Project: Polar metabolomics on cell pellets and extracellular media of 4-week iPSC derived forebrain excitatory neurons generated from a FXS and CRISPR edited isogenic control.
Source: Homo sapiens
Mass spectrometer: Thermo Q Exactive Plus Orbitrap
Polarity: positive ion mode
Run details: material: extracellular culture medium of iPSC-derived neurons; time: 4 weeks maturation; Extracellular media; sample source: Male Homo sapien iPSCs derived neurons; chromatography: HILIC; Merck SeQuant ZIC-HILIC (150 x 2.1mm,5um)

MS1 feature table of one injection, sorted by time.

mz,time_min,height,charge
87.092,0.91,1.6e5,-
102.067,0.91,1.4e5,-
123.092,0.91,1.3e5,-
168.113,0.91,1.3e5,-
141.102,0.91,1.2e5,-
150.066,0.91,9.7e4,-
117.066,0.91,7.7e4,-
176.093,0.91,6.4e4,-
130.061,0.91,5.6e4,-
126.128,0.91,5.5e4,-
209.165,0.91,4.9e4,-
172.112,0.91,4.1e4,-
156.113,0.91,4.0e4,-
194.093,0.91,3.8e4,-
123.081,0.91,3.6e4,-
209.154,0.91,3.5e4,-
190.134,0.91,3.2e4,-
242.284,0.91,2.6e4,-
95.061,0.94,5.9e5,-
116.107,0.94,1.5e5,-
153.077,0.94,1.3e5,-
165.077,0.94,1.0e5,-
143.118,0.94,7.0e4,-
116.082,0.94,5.4e4,-
176.082,0.94,4.2e4,-
170.129,0.94,4.2e4,-
194.104,0.94,3.8e4,-
244.933,0.94,3.3e4,-
252.159,0.94,3.2e4,-
256.264,0.94,3.1e4,-
141.139,0.94,2.9e4,-
101.108,0.96,1.2e5,-
180.077,0.96,4.5e4,-
376.306,0.96,4.3e4,-
214.217,0.96,3.9e4,-
232.170,0.96,3.8e4,-
71.061,0.96,3.7e4,-
876.799,0.96,3.6e4,-
136.076,0.99,9.3e4,-
128.090,0.99,5.9e4,-
113.083,0.99,5.0e4,-
197.104,0.99,4.4e4,-
107.086,0.99,3.7e4,-
297.243,0.99,3.7e4,-
171.077,0.99,3.4e4,-
126.075,0.99,3.3e4,-
179.082,0.99,3.0e4,-
102.092,1.01,3.2e5,-
130.123,1.01,2.9e5,-
146.118,1.01,1.3e5,-
131.082,1.01,9.3e4,-
142.098,1.01,8.4e4,-
113.091,1.01,6.6e4,-
337.296,1.01,5.8e4,-
112.040,1.01,5.1e4,-
192.088,1.01,4.3e4,-
89.060,1.01,4.2e4,-
772.273,1.01,4.1e4,-
270.316,1.01,3.9e4,-
194.154,1.01,3.4e4,-
156.042,1.01,3.2e4,-
238.200,1.04,1.7e5,-
133.064,1.04,4.6e4,-
115.076,1.04,3.9e4,-
168.066,1.04,3.9e4,-
164.107,1.04,3.7e4,-
133.101,1.04,3.4e4,-
164.071,1.04,2.7e4,-
168.077,1.06,1.0e5,-
130.098,1.06,7.8e4,-
209.190,1.06,4.5e4,-
201.124,1.06,4.2e4,-
197.092,1.06,3.9e4,-
850.783,1.06,3.1e4,-
233.079,1.08,4.9e4,-
129.139,1.08,3.9e4,-
223.169,1.08,3.5e4,-
96.064,1.11,4.0e4,-
400.887,1.11,3.9e4,-
340.315,1.11,2.8e4,-
319.284,1.11,2.7e4,-
209.165,1.13,5.5e4,-
74.072,1.16,7.9e4,-
532.440,1.16,6.9e4,-
234.149,1.16,4.7e4,-
326.280,1.16,4.6e4,-
151.062,1.16,4.6e4,-
268.104,1.16,4.5e4,-
256.059,1.16,4.1e4,-
222.149,1.16,3.4e4,-
664.457,1.16,3.4e4,-
241.180,1.16,3.3e4,-
224.165,1.16,3.3e4,-
150.066,1.18,6.8e4,-
117.091,1.18,4.1e4,-
272.258,1.18,3.9e4,-
161.092,1.18,3.4e4,-
200.201,1.21,4.6e4,-
158.093,1.21,3.4e4,-
199.217,1.23,2.1e5,-
